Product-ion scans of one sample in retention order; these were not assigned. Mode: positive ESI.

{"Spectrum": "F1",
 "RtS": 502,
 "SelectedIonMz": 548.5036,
 "peakList": [[107.0497, 179], [149.0595, 414], [163.1104, 67], [167.0697, 228], [205.1215, 38], [219.1745, 34], [419.3505, 874], [475.4125, 1000], [531.4716, 144], [548.5005, 604]]}

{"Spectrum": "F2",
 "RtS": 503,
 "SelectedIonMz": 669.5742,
 "peakList": [[59.0634, 335], [300.2876, 46], [312.2887, 24], [329.2237, 36], [633.6434, 34], [651.6428, 34], [669.5734, 1000]]}

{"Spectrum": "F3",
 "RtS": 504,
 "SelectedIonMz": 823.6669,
 "peakList": [[640.5956, 110], [764.5853, 247], [809.6445, 9], [823.6602, 1000]]}

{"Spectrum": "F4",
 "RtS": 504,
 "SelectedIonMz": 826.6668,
 "peakList": [[184.0729, 152], [643.6099, 7], [654.6198, 11], [767.6036, 21], [778.6058, 24], [815.6971, 75], [816.6999, 5], [826.6647, 1000]]}

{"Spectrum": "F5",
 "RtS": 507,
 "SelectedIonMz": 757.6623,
 "peakList": [[59.0632, 93], [184.0740, 54], [324.2289, 7], [427.2470, 6], [635.4883, 12], [636.5084, 10], [637.5012, 33], [695.4980, 10], [696.5203, 9], [697.5151, 132], [698.4763, 7], [727.6025, 11], [740.6640, 5], [757.6590, 1000]]}

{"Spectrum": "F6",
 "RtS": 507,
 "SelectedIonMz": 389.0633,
 "peakList": [[116.9682, 265], [134.9789, 42], [195.0369, 1000], [371.0552, 175], [389.0678, 56]]}

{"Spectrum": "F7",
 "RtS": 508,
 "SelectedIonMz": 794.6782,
 "peakList": [[116.9711, 27], [184.0730, 117], [195.0363, 274], [196.0413, 94], [197.0408, 49], [198.0430, 16], [252.2704, 34], [264.2685, 185], [266.2857, 9], [282.2790, 18], [368.3897, 18], [493.3846, 15], [494.4150, 25], [521.3908, 19], [602.6140, 44], [602.6456, 14], [614.6232, 56], [616.6399, 57], [619.5410, 10], [792.1173, 16], [794.6794, 1000]]}

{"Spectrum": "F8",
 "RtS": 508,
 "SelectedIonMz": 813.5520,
 "peakList": [[184.0739, 1000], [217.0183, 321], [264.2696, 82], [265.2730, 55], [615.6266, 48], [619.5245, 504], [632.6370, 35], [633.6348, 208], [795.6854, 540], [813.5518, 209]]}

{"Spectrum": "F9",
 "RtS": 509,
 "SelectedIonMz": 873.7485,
 "peakList": [[184.0732, 148], [815.6966, 1000], [873.7488, 131]]}

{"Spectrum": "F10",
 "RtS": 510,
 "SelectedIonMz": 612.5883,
 "peakList": [[264.2685, 529], [313.2718, 396], [339.2892, 357], [577.5162, 1000], [594.5916, 113], [595.4836, 38]]}

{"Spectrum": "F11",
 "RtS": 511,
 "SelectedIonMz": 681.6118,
 "peakList": [[59.0637, 475], [60.0654, 18], [264.2707, 24], [265.2830, 19], [267.2689, 19], [341.3044, 184], [397.3309, 17], [397.3541, 17], [415.3457, 40], [496.2661, 28], [587.5878, 16], [605.6011, 90], [608.3839, 47], [608.4120, 21], [621.5192, 51], [662.3193, 17], [663.6494, 18], [664.4535, 210], [681.6033, 1000]]}

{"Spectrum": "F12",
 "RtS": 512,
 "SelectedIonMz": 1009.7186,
 "peakList": [[184.0742, 150], [815.6970, 1000], [1009.7195, 235]]}

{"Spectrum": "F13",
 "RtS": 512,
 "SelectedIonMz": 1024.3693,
 "peakList": [[427.3283, 51], [725.5950, 534], [726.0955, 1000], [726.5966, 46], [830.7155, 44], [1024.3652, 646]]}

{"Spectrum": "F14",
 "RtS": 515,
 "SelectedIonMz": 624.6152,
 "peakList": [[236.2374, 65], [237.2390, 87], [238.2427, 35], [264.2698, 96], [265.2705, 154], [266.2747, 59], [588.5987, 100], [606.5504, 213], [606.6048, 1000], [624.6202, 224]]}

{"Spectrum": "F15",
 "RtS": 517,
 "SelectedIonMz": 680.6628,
 "peakList": [[59.0631, 167], [264.2686, 8], [333.2794, 7], [369.3557, 6], [381.3015, 6], [383.3220, 12], [385.3427, 7], [407.3141, 11], [439.2085, 5], [495.2645, 33], [551.3234, 38], [575.5026, 11], [603.0351, 6], [604.6014, 31], [607.3871, 38], [621.0361, 10], [622.6235, 10], [645.5354, 7], [645.5811, 8], [662.6508, 6], [663.4515, 139], [678.4473, 6], [680.6628, 1000]]}

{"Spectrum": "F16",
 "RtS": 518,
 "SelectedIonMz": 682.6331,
 "peakList": [[59.0633, 1000], [60.0663, 74], [606.6043, 47], [624.6243, 57], [647.5738, 34], [665.4614, 64]]}

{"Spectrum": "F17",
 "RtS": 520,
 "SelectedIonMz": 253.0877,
 "peakList": [[59.0635, 443], [116.9688, 684], [134.9789, 53], [195.0368, 1000], [253.0903, 108]]}

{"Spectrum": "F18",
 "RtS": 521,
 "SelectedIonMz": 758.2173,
 "peakList": [[147.0664, 19], [184.0734, 298], [221.0841, 33], [281.0506, 139], [295.1004, 10], [299.0626, 18], [326.9677, 13], [341.0156, 65], [355.0715, 46], [415.0394, 54], [429.0878, 84], [503.1087, 119], [758.2153, 1000]]}

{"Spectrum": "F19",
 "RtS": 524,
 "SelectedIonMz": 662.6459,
 "peakList": [[264.2677, 182], [278.2831, 167], [282.2758, 31], [626.6205, 73], [644.6292, 1000], [662.6387, 275]]}

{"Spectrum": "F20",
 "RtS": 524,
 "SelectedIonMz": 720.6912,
 "peakList": [[59.0629, 103], [161.1350, 9], [184.0739, 30], [278.2807, 6], [369.3428, 32], [579.5297, 189], [579.5616, 8], [605.5378, 17], [635.5369, 22], [644.6072, 22], [644.6387, 29], [718.3580, 8], [720.6932, 1000]]}

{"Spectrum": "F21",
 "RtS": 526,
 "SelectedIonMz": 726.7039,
 "peakList": [[59.0618, 102], [59.0701, 36], [235.0938, 20], [369.3582, 26], [371.3586, 9], [427.3215, 41], [543.4945, 21], [579.5507, 43], [650.5417, 68], [658.6047, 11], [667.4967, 104], [668.6629, 111], [691.6315, 94], [709.5226, 47], [709.6035, 36], [709.6523, 12], [726.7051, 1000]]}

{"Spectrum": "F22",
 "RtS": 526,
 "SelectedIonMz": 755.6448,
 "peakList": [[59.0636, 81], [184.0774, 12], [195.0350, 13], [295.1970, 15], [313.1987, 9], [323.2287, 32], [429.3798, 10], [454.3506, 30], [467.3972, 11], [482.3933, 5], [580.5405, 9], [635.4861, 9], [635.5046, 30], [659.6075, 13], [673.5841, 13], [695.5164, 141], [697.5866, 19], [725.5898, 7], [726.0917, 7], [755.6443, 1000]]}

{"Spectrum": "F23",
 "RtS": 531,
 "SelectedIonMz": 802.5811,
 "peakList": [[184.0732, 954], [185.0774, 104], [267.2673, 110], [341.3049, 560], [359.3148, 776], [427.2507, 1000], [483.3850, 245], [767.5492, 43], [785.5551, 153], [802.5806, 196]]}

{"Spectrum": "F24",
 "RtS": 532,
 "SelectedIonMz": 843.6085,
 "peakList": [[59.0625, 29], [184.0723, 133], [195.0350, 15], [217.0179, 278], [218.0212, 80], [219.0226, 19], [647.5538, 26], [648.5607, 112], [649.5630, 419], [663.5233, 15], [723.5355, 59], [724.5298, 13], [724.5701, 15], [783.5839, 17], [785.5835, 98], [843.5973, 1000]]}

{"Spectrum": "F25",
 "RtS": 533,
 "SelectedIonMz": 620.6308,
 "peakList": [[266.2835, 199], [284.2932, 44], [354.3708, 81], [555.2446, 10], [602.6205, 224], [607.5526, 11], [607.5781, 11], [620.6309, 1000]]}

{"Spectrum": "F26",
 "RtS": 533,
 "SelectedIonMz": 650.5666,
 "peakList": [[264.2672, 277], [278.2842, 108], [282.2792, 39], [614.6172, 96], [632.6295, 1000], [647.5526, 34], [650.5630, 795]]}

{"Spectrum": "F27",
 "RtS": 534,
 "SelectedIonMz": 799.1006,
 "peakList": [[184.0747, 73], [217.0173, 606], [393.0392, 88], [411.0483, 1000], [605.0796, 293], [738.5275, 66]]}

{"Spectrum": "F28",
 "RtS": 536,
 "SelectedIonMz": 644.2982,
 "peakList": [[341.3054, 129], [342.3089, 209], [343.3117, 104], [607.5648, 53], [608.5671, 388], [609.5695, 1000]]}

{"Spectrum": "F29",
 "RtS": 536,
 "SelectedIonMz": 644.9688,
 "peakList": [[341.3056, 92], [342.3092, 185], [343.3121, 121], [607.5657, 48], [608.5670, 39], [609.5689, 1000], [627.5805, 30]]}

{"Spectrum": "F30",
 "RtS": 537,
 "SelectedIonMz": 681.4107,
 "peakList": [[59.0640, 45], [264.2690, 72], [427.0084, 61], [440.2301, 124], [496.2648, 131], [496.2756, 99], [552.3198, 35], [608.3968, 317], [608.4189, 36], [663.6477, 95], [664.4532, 1000]]}

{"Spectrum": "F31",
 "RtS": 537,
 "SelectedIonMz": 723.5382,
 "peakList": [[323.2258, 237], [341.2356, 69], [379.2527, 32], [397.2666, 23], [663.5187, 393], [681.5352, 18], [706.5052, 38], [723.5399, 1000]]}

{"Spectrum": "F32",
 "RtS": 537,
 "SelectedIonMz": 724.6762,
 "peakList": [[83.0877, 19], [100.1134, 397], [323.2263, 162], [324.2294, 128], [341.2324, 40], [342.2390, 31], [369.3506, 21], [379.2523, 19], [380.2649, 13], [397.2653, 14], [398.2613, 13], [608.5033, 20], [663.5182, 15], [664.5236, 367], [682.5374, 14], [707.4951, 23], [724.6762, 1000]]}

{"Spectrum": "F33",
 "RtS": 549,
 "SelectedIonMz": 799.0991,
 "peakList": [[217.0179, 547], [411.0457, 1000], [587.0607, 43], [605.0717, 349], [799.0988, 201]]}

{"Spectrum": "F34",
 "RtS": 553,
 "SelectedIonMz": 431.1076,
 "peakList": [[116.9685, 168], [134.9800, 42], [195.0355, 759], [237.0836, 1000], [431.1117, 83]]}

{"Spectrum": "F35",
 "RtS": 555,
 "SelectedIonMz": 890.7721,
 "peakList": [[232.9909, 22], [549.4786, 20], [573.4830, 141], [575.5029, 123], [577.5146, 61], [591.4972, 38], [599.4992, 132], [601.5080, 85], [602.5169, 23], [603.5282, 53], [808.5820, 51], [832.7227, 32], [837.7278, 44], [855.7379, 639], [873.7517, 35], [890.7641, 1000]]}

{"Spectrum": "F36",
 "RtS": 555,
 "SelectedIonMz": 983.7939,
 "peakList": [[429.3713, 1000], [430.3828, 42], [445.3658, 513], [446.3755, 60], [503.4208, 76], [788.6211, 41], [789.6115, 166], [983.7936, 903]]}

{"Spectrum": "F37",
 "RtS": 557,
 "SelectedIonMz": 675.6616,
 "peakList": [[360.3514, 370], [638.5750, 37], [640.6249, 1000], [641.6911, 33], [642.2859, 75], [658.6368, 58], [675.6589, 119]]}

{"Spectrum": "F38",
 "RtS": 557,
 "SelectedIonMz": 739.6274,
 "peakList": [[442.4108, 37], [521.4431, 20], [556.5038, 21], [680.5747, 23], [680.6163, 518], [680.6438, 113], [681.6132, 150], [681.6515, 58], [722.5936, 16], [722.6392, 32], [739.6258, 1000]]}

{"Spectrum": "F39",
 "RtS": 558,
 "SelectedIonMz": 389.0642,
 "peakList": [[116.9684, 257], [134.9787, 42], [195.0358, 1000], [371.0545, 197], [389.0639, 64]]}

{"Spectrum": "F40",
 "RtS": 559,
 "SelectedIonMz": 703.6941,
 "peakList": [[184.0733, 129], [343.2566, 10], [344.2604, 7], [615.4692, 7], [635.5886, 7], [640.6307, 18], [685.5576, 17], [701.4579, 8], [703.6890, 1000]]}

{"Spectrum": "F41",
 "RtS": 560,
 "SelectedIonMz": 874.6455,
 "peakList": [[217.0175, 507], [680.6165, 1000], [874.6422, 965]]}

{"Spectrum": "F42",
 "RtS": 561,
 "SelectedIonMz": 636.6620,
 "peakList": [[268.3002, 185], [286.3102, 33], [296.3293, 11], [368.3886, 81], [618.6523, 290], [636.6576, 1000]]}

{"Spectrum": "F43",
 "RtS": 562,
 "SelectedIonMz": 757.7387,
 "peakList": [[100.1132, 291], [184.0714, 63], [337.2414, 132], [338.2431, 93], [355.2463, 20], [356.2552, 27], [675.5880, 656], [696.5815, 21], [697.5797, 261], [715.5834, 25], [757.7366, 1000]]}

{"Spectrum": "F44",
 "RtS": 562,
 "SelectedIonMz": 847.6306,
 "peakList": [[116.9676, 42], [184.0760, 45], [195.0362, 1000], [430.3796, 46], [431.3836, 37], [680.6230, 116], [789.6067, 112], [847.6406, 523]]}

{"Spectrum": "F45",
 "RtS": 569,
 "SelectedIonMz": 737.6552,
 "peakList": [[59.0634, 113], [74.0975, 34], [178.9972, 79], [179.9927, 53], [240.2368, 46], [369.3397, 113], [370.3346, 75], [432.2849, 41], [437.3582, 256], [438.3597, 250], [449.2922, 145], [463.3851, 221], [464.3797, 587], [550.4852, 172], [551.5048, 46], [577.4886, 71], [577.5140, 424], [578.5279, 1000], [578.5607, 71], [579.5266, 118], [579.5479, 189], [579.7479, 94], [650.6687, 150], [702.5534, 130], [702.5688, 130], [702.6053, 130], [720.5791, 152], [720.6048, 152]]}

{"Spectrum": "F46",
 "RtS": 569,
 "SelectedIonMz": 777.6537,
 "peakList": [[59.0618, 416], [184.0739, 133], [477.3806, 78], [478.3940, 293], [479.4098, 380], [480.3961, 193], [480.4225, 484], [482.4109, 157], [504.3790, 80], [504.4107, 161], [505.4106, 161], [505.4282, 60], [506.4271, 121], [506.4413, 81], [520.4533, 245], [522.4398, 164], [546.4520, 167], [574.4960, 171], [601.5129, 263], [602.5134, 1000], [717.6059, 48], [760.6437, 222]]}

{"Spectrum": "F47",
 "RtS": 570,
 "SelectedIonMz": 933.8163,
 "peakList": [[59.0641, 38], [184.0758, 15], [195.0365, 11], [237.0839, 14], [253.0868, 15], [623.5003, 7], [631.4847, 5], [632.4977, 8], [809.6378, 8], [848.6383, 6], [875.7127, 8], [898.7176, 6], [915.7565, 6], [930.7429, 6], [933.8140, 1000]]}

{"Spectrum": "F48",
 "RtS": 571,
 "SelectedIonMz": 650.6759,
 "peakList": [[264.2694, 25], [268.3006, 63], [282.3145, 172], [296.3278, 48], [340.3603, 23], [354.3665, 17], [368.3853, 29], [382.4042, 37], [546.9112, 12], [624.6255, 29], [632.6170, 16], [632.6630, 370], [650.6799, 1000]]}

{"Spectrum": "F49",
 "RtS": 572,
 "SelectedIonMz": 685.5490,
 "peakList": [[317.2089, 102], [342.3087, 20], [369.3488, 25], [370.3515, 40], [383.3529, 17], [384.3547, 23], [649.6180, 17], [650.6113, 425], [668.6279, 15], [685.5465, 1000]]}

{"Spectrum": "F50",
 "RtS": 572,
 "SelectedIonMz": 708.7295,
 "peakList": [[59.0627, 94], [161.1303, 15], [165.1619, 21], [187.1526, 17], [233.2243, 12], [253.1924, 19], [255.2143, 42], [295.2242, 42], [367.3382, 127], [369.3513, 263], [371.3704, 54], [385.3486, 32], [409.3289, 33], [411.3589, 335], [441.2843, 17], [593.5103, 20], [593.5361, 30], [673.5976, 112], [691.6008, 32], [708.7299, 1000]]}

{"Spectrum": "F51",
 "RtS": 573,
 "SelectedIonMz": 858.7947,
 "peakList": [[59.0637, 68], [184.0739, 93], [195.0357, 98], [547.4708, 479], [549.4867, 1000], [559.4379, 43], [573.4797, 46], [575.5038, 169], [577.5125, 31], [585.4428, 38], [599.4971, 85], [599.5198, 33], [601.5129, 40], [763.5145, 34], [775.5425, 67], [793.5482, 98], [823.6864, 50], [841.6864, 304], [858.7968, 898]]}

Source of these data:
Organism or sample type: Homo sapiens
Material: fasted plasma
Method: positive mode QTOF
Clinical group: bipolar disorder (type I)
Project: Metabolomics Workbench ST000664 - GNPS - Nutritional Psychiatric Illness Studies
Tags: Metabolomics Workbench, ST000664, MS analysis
